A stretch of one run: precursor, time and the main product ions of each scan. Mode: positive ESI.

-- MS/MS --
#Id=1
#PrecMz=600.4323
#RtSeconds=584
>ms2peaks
59.053 [6]
81.033 [13]
115.075 [5]
115.112 [60]
116.114 [8]
117.091 [21]
157.123 [5]
173.153 [100]
174.156 [15]
185.135 [7]
231.196 [17]
233.176 [7]
311.217 [17]
313.202 [6]
369.262 [19]
370.265 [7]
371.242 [25]
372.245 [6]
387.276 [11]
427.305 [17]
429.282 [21]
431.286 [5]
445.306 [8]
485.346 [21]
487.327 [15]
503.353 [19]
543.381 [15]
545.362 [9]
561.396 [10]

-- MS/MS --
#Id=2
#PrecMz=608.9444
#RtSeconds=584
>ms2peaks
115.110 [62]
117.089 [20]
173.153 [100]
174.157 [16]
185.136 [21]
214.159 [17]
369.264 [17]
429.280 [20]

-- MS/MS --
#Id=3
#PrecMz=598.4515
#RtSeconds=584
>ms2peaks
59.052 [4]
81.031 [5]
115.112 [27]
116.114 [5]
117.090 [17]
173.154 [100]
174.156 [7]
175.133 [7]
185.134 [6]
231.194 [13]
233.172 [4]
311.219 [17]
312.221 [5]
313.201 [9]
329.233 [5]
369.259 [15]
370.266 [7]
371.240 [20]
372.241 [5]
387.272 [13]
388.272 [4]
427.302 [12]
429.282 [20]
430.283 [7]
445.314 [9]
485.340 [11]
487.328 [14]
503.354 [7]
504.357 [4]
543.388 [9]
544.382 [4]
545.365 [4]

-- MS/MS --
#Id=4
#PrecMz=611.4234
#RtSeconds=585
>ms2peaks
611.317 [1]
611.423 [100]

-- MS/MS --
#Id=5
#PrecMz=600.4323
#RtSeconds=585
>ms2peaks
81.033 [6]
115.111 [61]
116.114 [7]
117.091 [30]
173.153 [100]
174.157 [9]
175.132 [7]
231.196 [23]
233.174 [9]
311.219 [30]
313.199 [5]
369.261 [23]
370.266 [4]
371.239 [28]
372.247 [7]
387.271 [16]
427.303 [17]
429.283 [26]
430.287 [7]
445.314 [11]
485.344 [10]
486.356 [4]
487.321 [16]
488.328 [4]
503.354 [8]
543.383 [11]
545.365 [6]
561.397 [6]

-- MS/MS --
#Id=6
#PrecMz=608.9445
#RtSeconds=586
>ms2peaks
59.052 [18]
115.112 [45]
117.090 [24]
173.153 [100]
174.155 [22]
231.200 [18]
369.256 [21]
427.308 [23]
429.281 [19]

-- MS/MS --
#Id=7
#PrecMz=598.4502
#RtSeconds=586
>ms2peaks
59.051 [7]
115.075 [4]
115.111 [49]
117.091 [26]
173.153 [100]
174.156 [8]
175.133 [8]
185.134 [7]
231.194 [14]
233.173 [8]
255.158 [7]
289.234 [4]
311.218 [20]
312.222 [4]
313.196 [5]
329.233 [4]
369.261 [19]
371.240 [21]
372.241 [4]
387.269 [10]
427.302 [12]
428.305 [5]
429.280 [21]
445.312 [13]
485.341 [10]
486.342 [4]
487.327 [9]
503.354 [7]
543.393 [10]
545.366 [4]
559.376 [4]
561.399 [6]

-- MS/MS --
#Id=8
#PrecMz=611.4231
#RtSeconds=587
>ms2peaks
173.153 [1]
611.423 [100]

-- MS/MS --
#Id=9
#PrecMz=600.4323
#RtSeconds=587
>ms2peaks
59.050 [5]
81.032 [6]
115.111 [51]
117.090 [24]
173.152 [100]
174.156 [16]
175.130 [7]
231.195 [13]
233.177 [4]
289.238 [4]
311.219 [19]
313.199 [7]
369.260 [20]
370.263 [5]
371.241 [24]
372.242 [7]
387.271 [15]
389.247 [4]
427.303 [12]
429.278 [19]
430.288 [6]
445.315 [20]
485.345 [16]
487.325 [13]
503.352 [7]
543.383 [10]
544.392 [4]
545.370 [5]
561.396 [6]

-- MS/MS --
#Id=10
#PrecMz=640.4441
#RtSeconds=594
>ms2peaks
190.901 [2]
603.433 [2]
640.445 [100]

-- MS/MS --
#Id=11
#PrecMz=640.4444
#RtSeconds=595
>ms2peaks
173.154 [1]
603.443 [1]
637.444 [1]
640.444 [100]

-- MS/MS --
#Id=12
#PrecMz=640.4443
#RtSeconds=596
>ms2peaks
173.154 [1]
640.444 [100]

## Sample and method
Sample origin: Mus musculus
MS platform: impact
Method: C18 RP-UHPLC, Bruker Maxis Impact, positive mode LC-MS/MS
